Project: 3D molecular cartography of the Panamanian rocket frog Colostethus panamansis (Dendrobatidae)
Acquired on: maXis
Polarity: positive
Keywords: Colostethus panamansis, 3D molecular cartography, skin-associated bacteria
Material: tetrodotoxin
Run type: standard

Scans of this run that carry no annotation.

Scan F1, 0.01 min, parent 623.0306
{"peaks": {"623.0322": 100, "540.0059": 87, "477.9898": 32, "558.0171": 28, "393.9693": 21, "475.9921": 19, "455.9864": 16, "413.9769": 15, "331.9516": 12, "415.9727": 11}}

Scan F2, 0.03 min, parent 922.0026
{"peaks": {"922.0079": 100, "649.5638": 11, "259.9536": 10, "243.7993": 8, "643.9871": 7, "559.0784": 7, "301.2097": 6, "453.7578": 6, "622.0543": 5, "727.7674": 5}}

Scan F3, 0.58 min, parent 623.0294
{"peaks": {"623.0320": 100, "540.0068": 89, "477.9885": 35, "558.0168": 32, "393.9714": 25, "475.9940": 21, "455.9873": 18, "415.9716": 13, "541.0087": 12, "413.9769": 11}}

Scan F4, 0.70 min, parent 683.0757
{"peaks": {"622.0265": 100, "623.0326": 28, "558.0333": 10, "540.0065": 10, "475.9655": 8, "232.9131": 6, "310.9333": 6, "318.8451": 5, "558.8810": 5}}

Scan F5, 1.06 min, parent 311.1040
{"peaks": {"311.1028": 100, "302.0973": 72, "303.1009": 15, "284.0848": 11, "178.0598": 9, "162.0662": 5, "209.0891": 5, "227.0733": 4, "242.0685": 4, "285.0922": 4}}

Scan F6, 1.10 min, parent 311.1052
{"peaks": {"311.1049": 100, "302.0974": 74, "303.1051": 24, "284.0847": 17, "164.9154": 12, "225.1173": 11, "122.0633": 9, "273.0696": 8, "256.0935": 8, "254.0851": 8}}

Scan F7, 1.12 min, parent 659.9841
{"peaks": {"342.0920": 100, "324.0811": 74, "283.0451": 29, "325.0837": 20, "364.0691": 12, "343.0948": 12, "249.0710": 6, "306.0692": 6, "276.0582": 6, "346.0637": 5}}

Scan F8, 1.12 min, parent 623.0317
{"peaks": {"623.0340": 100, "540.0079": 78, "477.9901": 30, "558.0176": 25, "393.9696": 17, "455.9869": 16, "475.9933": 15, "541.0118": 11, "413.9757": 9, "415.9737": 9}}

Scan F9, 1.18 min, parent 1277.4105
{"peaks": {"320.1086": 100, "639.2085": 17, "321.1100": 14, "640.2095": 5}}

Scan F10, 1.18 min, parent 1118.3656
{"peaks": {"320.1091": 100, "639.2110": 13, "321.1143": 11}}

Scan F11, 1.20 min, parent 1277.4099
{"peaks": {"320.1095": 100, "321.1130": 15, "639.2164": 11, "640.2073": 6, "322.1207": 4}}

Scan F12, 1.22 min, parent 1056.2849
{"peaks": {"320.1078": 100, "321.1123": 14, "737.1834": 10, "302.0972": 6}}

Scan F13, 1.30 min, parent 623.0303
{"peaks": {"623.0321": 100, "540.0068": 89, "477.9894": 37, "558.0164": 26, "475.9939": 21, "393.9712": 19, "455.9871": 19, "413.9760": 16, "415.9730": 13, "331.9542": 11}}

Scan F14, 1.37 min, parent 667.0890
{"peaks": {"622.0302": 100, "623.0294": 12, "540.0054": 11, "320.1144": 7, "624.0570": 7, "164.9256": 4, "622.1550": 4, "306.8774": 4, "489.8362": 4, "287.9792": 4}}

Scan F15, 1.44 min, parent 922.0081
{"peaks": {"303.0827": 100, "260.0771": 75, "922.0116": 61, "304.0800": 12, "238.0343": 9, "255.0647": 8, "207.0273": 7, "622.0309": 7, "302.0930": 7, "397.3890": 5}}

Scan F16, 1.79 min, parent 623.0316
{"peaks": {"623.0292": 100, "540.0046": 92, "477.9875": 36, "558.0160": 32, "475.9927": 24, "393.9697": 22, "455.9865": 19, "415.9725": 13, "413.9763": 12, "541.0087": 11}}

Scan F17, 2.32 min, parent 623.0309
{"peaks": {"623.0316": 100, "540.0056": 94, "477.9906": 39, "558.0172": 31, "393.9701": 24, "475.9933": 20, "455.9883": 18, "413.9759": 15, "415.9729": 12, "331.9535": 11}}

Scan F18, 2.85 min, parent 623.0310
{"peaks": {"623.0320": 100, "540.0048": 94, "477.9880": 38, "558.0159": 33, "475.9934": 24, "393.9705": 23, "455.9873": 20, "413.9767": 17, "415.9725": 13, "331.9529": 12}}

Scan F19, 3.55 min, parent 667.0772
{"peaks": {"622.0323": 100, "623.0174": 16, "540.0059": 13, "495.9977": 8, "225.0955": 5, "583.7289": 5, "164.9171": 4, "631.0170": 4, "393.9762": 4, "438.8045": 4}}

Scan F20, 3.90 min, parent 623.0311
{"peaks": {"623.0309": 100, "540.0048": 97, "477.9891": 38, "558.0161": 32, "475.9936": 21, "393.9709": 19, "455.9867": 19, "415.9710": 14, "413.9749": 13, "541.0095": 12}}

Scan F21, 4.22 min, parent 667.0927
{"peaks": {"622.0297": 100, "623.0449": 13, "152.0538": 12, "415.9674": 6, "622.1302": 5, "540.0049": 5, "190.0484": 5, "351.9681": 5, "624.0439": 5, "354.9512": 4}}

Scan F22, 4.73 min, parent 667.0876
{"peaks": {"622.0292": 100, "623.0322": 25, "539.9923": 17, "393.9693": 7, "155.0262": 6, "558.0043": 6, "540.1644": 6, "221.0814": 6, "341.9626": 5, "541.0104": 5}}

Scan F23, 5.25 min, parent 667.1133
{"peaks": {"622.0344": 100, "623.0404": 12, "539.9944": 10, "558.0175": 7, "333.9693": 7, "540.9954": 7, "394.0359": 6, "393.9694": 6, "394.9458": 6, "474.7414": 6}}

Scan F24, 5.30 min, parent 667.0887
{"peaks": {"622.0334": 100, "623.0374": 15, "540.0009": 15, "274.9249": 8, "227.9644": 7, "152.0584": 6, "331.0101": 5, "622.9836": 5, "382.3973": 5, "477.9694": 5}}

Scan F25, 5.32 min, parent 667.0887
{"peaks": {"622.0266": 100, "540.0042": 16, "623.0414": 15, "624.0325": 9, "441.8430": 8, "427.8876": 7, "356.8739": 7, "558.0342": 7, "602.0270": 6, "370.9336": 6}}

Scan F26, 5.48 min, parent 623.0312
{"peaks": {"623.0323": 100, "540.0061": 91, "477.9896": 34, "558.0174": 30, "475.9942": 22, "393.9696": 21, "455.9892": 20, "413.9757": 14, "415.9726": 14, "331.9528": 13}}

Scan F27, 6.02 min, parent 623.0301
{"peaks": {"623.0318": 100, "540.0064": 96, "558.0165": 32, "477.9895": 31, "455.9877": 20, "393.9708": 20, "475.9922": 19, "415.9712": 15, "413.9775": 14, "541.0093": 11}}

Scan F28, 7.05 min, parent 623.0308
{"peaks": {"540.0056": 100, "623.0310": 100, "558.0163": 32, "477.9906": 32, "393.9707": 25, "475.9940": 23, "455.9873": 21, "413.9762": 16, "415.9723": 14, "331.9541": 13}}

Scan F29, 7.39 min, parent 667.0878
{"peaks": {"622.0321": 100, "540.0225": 11, "623.0276": 11, "477.9877": 8, "509.9456": 6, "572.7654": 6, "314.8684": 6, "336.8461": 5, "476.9962": 5, "621.8361": 5}}

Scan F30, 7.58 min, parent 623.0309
{"peaks": {"623.0315": 100, "540.0054": 87, "477.9902": 37, "558.0171": 30, "393.9706": 24, "475.9950": 21, "455.9871": 20, "413.9762": 15, "415.9746": 12, "541.0102": 12}}
